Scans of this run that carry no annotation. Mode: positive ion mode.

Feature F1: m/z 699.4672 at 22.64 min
strong (>30%): 699.4659
weak (<5%): 90.9769 226.9518 309.2784 665.4536 665.9538 697.4512

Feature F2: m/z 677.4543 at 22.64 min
strong (>30%): 677.4523
weak (<5%): 309.2795 610.4073 643.4377 643.9401 674.9598 675.4562

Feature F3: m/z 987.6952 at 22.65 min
strong (>30%): 987.6964

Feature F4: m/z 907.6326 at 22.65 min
strong (>30%): 907.6347
weak (<5%): 90.9766 226.9519 362.9279 430.9148 595.3300

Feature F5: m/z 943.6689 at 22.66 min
strong (>30%): 943.6697

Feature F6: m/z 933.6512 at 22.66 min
strong (>30%): 933.6534

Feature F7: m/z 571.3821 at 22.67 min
strong (>30%): 571.3825
weak (<5%): 569.3995

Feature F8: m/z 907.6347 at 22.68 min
strong (>30%): 907.6337
weak (<5%): 90.9770 158.9645 226.9520 362.9268 430.9142 595.3300

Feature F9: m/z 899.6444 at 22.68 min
strong (>30%): 899.6440
medium (5-30%): 339.3268
weak (<5%): 89.0591 226.9515 340.3295

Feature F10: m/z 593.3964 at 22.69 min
strong (>30%): 593.3953

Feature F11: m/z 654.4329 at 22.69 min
strong (>30%): 654.4324

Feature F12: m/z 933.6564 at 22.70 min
strong (>30%): 933.6537
weak (<5%): 90.9773 226.9520 595.3297

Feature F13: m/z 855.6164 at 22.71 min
strong (>30%): 855.6176
medium (5-30%): 226.9525
weak (<5%): 90.9769 362.9268

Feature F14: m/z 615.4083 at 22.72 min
strong (>30%): 615.4086
weak (<5%): 584.3926

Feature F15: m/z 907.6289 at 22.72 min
strong (>30%): 907.6337
medium (5-30%): 90.9770 226.9526 362.9269 430.9146
weak (<5%): 158.9643 498.9048

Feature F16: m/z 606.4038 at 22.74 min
strong (>30%): 606.4037
medium (5-30%): 226.9526 265.9637
weak (<5%): 90.9769 603.9300

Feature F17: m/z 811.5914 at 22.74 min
strong (>30%): 811.5916
medium (5-30%): 90.9769 226.9524 265.9620
weak (<5%): 809.5337

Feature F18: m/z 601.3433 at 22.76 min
strong (>30%): 601.3426
medium (5-30%): 226.9521 599.4866
weak (<5%): 566.3802

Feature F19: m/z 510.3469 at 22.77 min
strong (>30%): 510.3454
medium (5-30%): 508.3656

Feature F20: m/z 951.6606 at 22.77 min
strong (>30%): 951.6605
weak (<5%): 90.9768 226.9531 949.6315

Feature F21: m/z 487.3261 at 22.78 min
strong (>30%): 487.3250
medium (5-30%): 487.3612
weak (<5%): 486.3534

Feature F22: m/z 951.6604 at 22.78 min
strong (>30%): 951.6597
weak (<5%): 90.9769 226.9521 639.3552 949.6385

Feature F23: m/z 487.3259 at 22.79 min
strong (>30%): 487.3254
medium (5-30%): 487.3618
weak (<5%): 486.3546

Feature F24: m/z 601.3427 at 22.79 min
strong (>30%): 601.3420
medium (5-30%): 226.9530 599.4871
weak (<5%): 90.9767 158.9652

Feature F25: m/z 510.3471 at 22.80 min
strong (>30%): 510.3459
weak (<5%): 508.3341 508.3679

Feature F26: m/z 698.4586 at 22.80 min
strong (>30%): 698.4584
weak (<5%): 90.9767 122.0957 124.0873 226.9522 632.4194 632.9184 696.4590

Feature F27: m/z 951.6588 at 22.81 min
strong (>30%): 951.6601
weak (<5%): 90.9770 158.9645 226.9530 430.9136 639.3569 949.6373 949.7197

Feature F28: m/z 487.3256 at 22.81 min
strong (>30%): 487.3245
medium (5-30%): 487.3619
weak (<5%): 486.3535

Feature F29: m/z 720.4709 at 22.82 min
strong (>30%): 720.4713
weak (<5%): 90.9770 226.9511 309.2800 718.4835

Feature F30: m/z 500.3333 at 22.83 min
strong (>30%): 90.9768 226.9521 500.3329
medium (5-30%): 158.9647

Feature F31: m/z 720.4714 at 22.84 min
strong (>30%): 720.4716
weak (<5%): 654.4307 654.9365 718.4858

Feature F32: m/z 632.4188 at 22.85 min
strong (>30%): 632.4200
medium (5-30%): 90.9769 226.9521 362.9281 630.4156 630.9169
weak (<5%): 158.9644 294.9401 430.9153 630.5029

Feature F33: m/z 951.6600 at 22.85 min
strong (>30%): 951.6599
weak (<5%): 226.9498 489.3475 949.7203

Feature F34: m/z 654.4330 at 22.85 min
strong (>30%): 654.4330
weak (<5%): 652.4342

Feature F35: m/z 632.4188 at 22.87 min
strong (>30%): 632.4188
medium (5-30%): 90.9771 226.9520 630.4141 630.4997 630.9163
weak (<5%): 158.9642 362.9283 629.9262

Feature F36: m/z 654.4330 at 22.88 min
strong (>30%): 654.4318
weak (<5%): 620.4205 652.4278 652.9296

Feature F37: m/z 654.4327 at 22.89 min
strong (>30%): 654.4312
weak (<5%): 277.2159 651.9389 652.4261 652.9293

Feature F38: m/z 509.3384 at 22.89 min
strong (>30%): 509.3377
weak (<5%): 507.3291

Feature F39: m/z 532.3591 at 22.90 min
strong (>30%): 532.3589
medium (5-30%): 453.3712 489.3481 490.3515 530.3796
weak (<5%): 454.3745 491.3454

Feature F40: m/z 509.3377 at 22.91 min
strong (>30%): 509.3378
weak (<5%): 469.3789 507.3297

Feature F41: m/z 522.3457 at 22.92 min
strong (>30%): 522.3455
weak (<5%): 521.4177 522.4242

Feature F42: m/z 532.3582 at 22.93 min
strong (>30%): 532.3584
medium (5-30%): 530.3794
weak (<5%): 489.3462 490.3481 491.3420

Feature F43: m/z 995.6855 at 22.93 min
strong (>30%): 995.6868
weak (<5%): 683.3847

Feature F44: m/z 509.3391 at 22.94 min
strong (>30%): 509.3385
weak (<5%): 469.3785 507.3285

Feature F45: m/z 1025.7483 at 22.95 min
strong (>30%): 1023.7301 1025.7471
weak (<5%): 226.9524

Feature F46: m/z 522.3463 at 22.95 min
strong (>30%): 522.3461
weak (<5%): 521.4181

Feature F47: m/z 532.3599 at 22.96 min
strong (>30%): 532.3593
medium (5-30%): 530.3797
weak (<5%): 90.9770 226.9514 489.3458

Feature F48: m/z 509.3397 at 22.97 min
strong (>30%): 509.3380
weak (<5%): 469.3807 507.3299

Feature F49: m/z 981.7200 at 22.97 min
strong (>30%): 979.7067 981.7217
medium (5-30%): 226.9517
weak (<5%): 90.9762

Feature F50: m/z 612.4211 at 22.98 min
strong (>30%): 612.4221
medium (5-30%): 610.4053 610.9088
weak (<5%): 579.3848 579.8876

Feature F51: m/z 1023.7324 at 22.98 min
strong (>30%): 1023.7346
medium (5-30%): 226.9523 1021.7081
weak (<5%): 90.9772

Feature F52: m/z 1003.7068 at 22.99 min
strong (>30%): 1003.7075
weak (<5%): 90.9765 226.9529 1001.7078

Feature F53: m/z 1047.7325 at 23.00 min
strong (>30%): 1047.7323
weak (<5%): 226.9513

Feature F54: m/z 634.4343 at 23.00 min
strong (>30%): 226.9521 634.4345
medium (5-30%): 90.9767 362.9276 632.4188 632.9198
weak (<5%): 158.9643 294.9401 430.9156 601.4008

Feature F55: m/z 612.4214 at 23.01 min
strong (>30%): 612.4214
medium (5-30%): 610.4072 610.9080
weak (<5%): 579.3881 579.8891 610.4418

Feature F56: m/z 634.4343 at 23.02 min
strong (>30%): 226.9523 634.4344
medium (5-30%): 90.9770 158.9642 362.9279 632.4191
weak (<5%): 294.9399 430.9147 601.3990 632.9213

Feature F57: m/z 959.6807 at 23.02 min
strong (>30%): 959.6806
weak (<5%): 90.9763 226.9516 430.9174 957.6848

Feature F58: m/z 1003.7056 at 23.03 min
strong (>30%): 1003.7055
medium (5-30%): 226.9516
weak (<5%): 90.9763 362.9270 1000.7390 1001.7374

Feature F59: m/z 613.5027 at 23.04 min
strong (>30%): 613.5020
medium (5-30%): 611.4135 611.9153
weak (<5%): 610.9106

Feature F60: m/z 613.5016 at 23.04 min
strong (>30%): 613.5017
medium (5-30%): 611.4153 611.9174
weak (<5%): 579.3862 610.9097

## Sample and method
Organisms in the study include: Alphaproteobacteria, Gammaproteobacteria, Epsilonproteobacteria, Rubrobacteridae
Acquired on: maXis
Preparation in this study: Cultures (100 mL, mostly ASW/HD 1:10) grown 3-5 days; biomass extracted with acetone, reconstituted in acetonitrile; UPLC C18 column, positive ESI, Bruker maXis HD QToF, data-dependent MS/MS.
This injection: extract: acetone extract of biomass; method: C18 reversed phase, positive ESI, maXis QToF; material: bacterial cells
Title: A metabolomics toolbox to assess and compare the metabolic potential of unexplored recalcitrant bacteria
